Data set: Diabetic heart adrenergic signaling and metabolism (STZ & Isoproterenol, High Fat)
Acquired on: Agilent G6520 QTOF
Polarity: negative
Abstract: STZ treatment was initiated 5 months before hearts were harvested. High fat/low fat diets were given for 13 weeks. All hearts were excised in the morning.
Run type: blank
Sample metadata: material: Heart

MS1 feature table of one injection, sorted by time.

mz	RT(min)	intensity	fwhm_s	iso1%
528.244	17.48	2.3e3	27	-
154.937	17.56	4.5e3	97	-
407.264	17.58	2.3e3	140	-
487.265	17.67	2.7e3	144	-
136.928	17.67	2.1e3	64	-
461.253	17.69	1.8e3	31	-
232.912	17.71	4.4e3	48	-
286.898	17.71	1.6e3	10	-
472.932	17.74	3.6e3	7	-
456.958	17.74	2.7e3	8	-
422.935	17.74	2.0e3	10	-
424.933	17.74	1.9e3	12	-
488.909	17.74	1.8e3	5	-
484.938	17.76	2.9e3	8	-
432.996	17.76	2.3e3	13	-
756.935	17.76	2.0e3	8	-
448.968	17.76	1.9e3	15	-
740.960	17.77	4.0e3	11	33
724.986	17.77	3.2e3	57	31
534.988	17.77	2.2e3	10	50
513.007	17.79	5.3e3	10	35
516.011	17.79	4.7e3	14	25
734.950	17.79	4.2e3	10	29
692.013	17.79	2.1e3	47	-
523.997	17.81	3.9e3	9	46
354.991	17.81	2.5e3	58	-
700.992	17.81	2.5e3	47	-
1070.978	17.81	2.4e3	9	55
993.067	17.81	2.3e3	39	-
229.070	17.81	2.3e3	32	-
1086.954	17.81	1.8e3	9	-
846.038	17.81	1.6e3	38	81
254.983	17.81	1.5e3	7	-
524.496	17.81	1.5e3	9	95
857.030	17.81	1.5e3	10	59
835.048	17.81	1.4e3	37	66
241.036	17.82	3.0e3	53	-
1070.983	17.82	2.8e3	42	47
567.064	17.82	2.6e3	9	23
824.054	17.82	1.7e3	9	69
195.983	17.82	1.6e3	49	-
168.965	17.82	1.6e3	25	-
171.069	17.82	1.6e3	11	-
183.983	17.84	3.1e3	53	-
243.018	17.84	2.7e3	54	-
271.027	17.84	2.3e3	9	-
259.047	17.84	1.4e3	7	-
685.019	17.86	3.7e3	45	-
681.525	17.86	2.2e3	43	-
210.994	17.86	1.9e3	23	-
171.066	17.86	1.9e3	13	-
114.049	17.86	1.8e3	40	-
294.078	17.86	1.8e3	32	-
1051.003	17.86	1.7e3	41	55
508.023	17.86	1.4e3	27	-
257.034	17.86	1.4e3	4	-
497.031	17.87	4.0e3	21	42
671.041	17.87	2.6e3	34	54
334.012	17.87	2.2e3	50	-
539.229	17.87	2.0e3	10	35
653.058	17.87	1.5e3	19	-
1039.031	17.87	1.4e3	16	-
1017.052	17.89	5.1e3	16	63
647.064	17.89	5.0e3	18	27
156.013	17.89	4.4e3	16	34
197.032	17.89	2.9e3	10	-
268.037	17.89	2.8e3	17	-
1055.007	17.89	2.1e3	34	-
635.077	17.89	2.0e3	10	87
352.999	17.91	5.5e3	53	24
979.097	17.91	4.8e3	13	-
662.547	17.91	2.9e3	22	37
240.026	17.91	2.6e3	41	-
654.057	17.91	2.4e3	14	80
224.040	17.91	2.3e3	4	-
1001.073	17.91	2.2e3	13	67
110.003	17.91	2.1e3	21	-
153.995	17.91	1.9e3	13	-
497.531	17.91	1.7e3	12	87
941.137	17.91	1.7e3	7	79
195.031	17.91	1.5e3	19	-
709.007	17.91	1.4e3	26	-
269.045	17.92	5.9e3	13	22
684.025	17.92	2.9e3	30	-
145.089	17.92	2.4e3	38	-
213.009	17.92	2.3e3	28	-
375.011	17.92	2.1e3	24	-
233.065	17.92	2.0e3	37	-
644.570	17.92	1.4e3	10	-
311.208	17.94	4.4e3	15	-
201.076	17.94	2.1e3	23	-
124.015	17.94	1.5e3	15	-
295.029	17.96	4.2e3	19	-
1010.045	17.96	3.5e3	18	-
125.980	17.96	1.8e3	48	-
228.983	17.96	1.7e3	32	-
972.095	17.96	1.6e3	9	-
168.005	17.96	1.5e3	15	-
203.093	17.97	5.4e3	41	-
157.089	17.97	5.4e3	41	-
